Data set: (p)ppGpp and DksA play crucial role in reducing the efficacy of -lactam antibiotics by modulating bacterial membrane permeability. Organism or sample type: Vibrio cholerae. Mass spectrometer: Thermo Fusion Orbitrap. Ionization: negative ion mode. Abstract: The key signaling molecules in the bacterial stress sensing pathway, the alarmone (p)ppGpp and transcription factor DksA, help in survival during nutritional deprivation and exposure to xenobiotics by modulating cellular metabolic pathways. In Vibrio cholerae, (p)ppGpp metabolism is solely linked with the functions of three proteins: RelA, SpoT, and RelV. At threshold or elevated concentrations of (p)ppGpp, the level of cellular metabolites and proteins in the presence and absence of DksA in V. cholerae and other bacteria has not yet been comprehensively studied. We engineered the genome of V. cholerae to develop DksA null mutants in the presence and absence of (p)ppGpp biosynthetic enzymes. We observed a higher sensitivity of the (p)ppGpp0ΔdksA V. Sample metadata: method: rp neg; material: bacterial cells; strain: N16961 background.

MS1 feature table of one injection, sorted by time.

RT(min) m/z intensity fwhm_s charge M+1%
4.18 332.147 1.9e4 9 - -
4.18 91.014 1.6e4 50 - -
4.18 194.924 1.1e4 27 - -
4.18 136.863 9.9e3 16 - -
4.18 231.871 8.7e3 28 - -
4.18 420.841 8.0e3 19 - -
4.18 224.909 6.2e3 21 - -
4.18 231.944 6.1e3 14 - -
4.18 367.907 6.1e3 19 - -
4.18 395.909 5.8e3 18 - -
4.18 208.937 5.4e3 14 - -
4.18 90.774 5.3e3 23 - -
4.18 223.963 5.2e3 46 - -
4.18 219.863 5.1e3 21 - -
4.18 115.015 4.9e3 103 - -
4.18 488.829 4.7e3 16 - -
4.18 199.899 4.6e3 21 - -
4.18 94.925 4.3e3 16 - -
4.18 460.856 4.1e3 16 - -
4.18 300.902 4.0e3 16 - -
4.18 201.889 3.7e3 19 - -
4.21 215.869 3.8e4 27 - -
4.21 205.840 3.2e4 23 - -
4.21 560.145 3.2e4 7 2 34
4.21 207.837 3.0e4 19 - -
4.21 127.040 1.8e4 9 - -
4.21 476.093 1.7e4 5 - -
4.21 189.932 8.8e3 223 - -
4.21 349.027 6.7e3 11 - -
4.21 142.996 6.4e3 53 - -
4.21 375.844 6.3e3 50 - -
4.21 245.895 5.4e3 18 - -
4.21 302.899 4.7e3 16 - -
4.21 142.975 4.5e3 83 - -
4.21 255.922 4.2e3 14 - -
4.21 420.869 4.1e3 12 - -
4.21 176.960 3.6e3 9 - -
4.21 288.937 3.3e3 14 - -
4.21 269.213 3.1e3 14 - -
4.24 82.972 3.5e4 46 - -
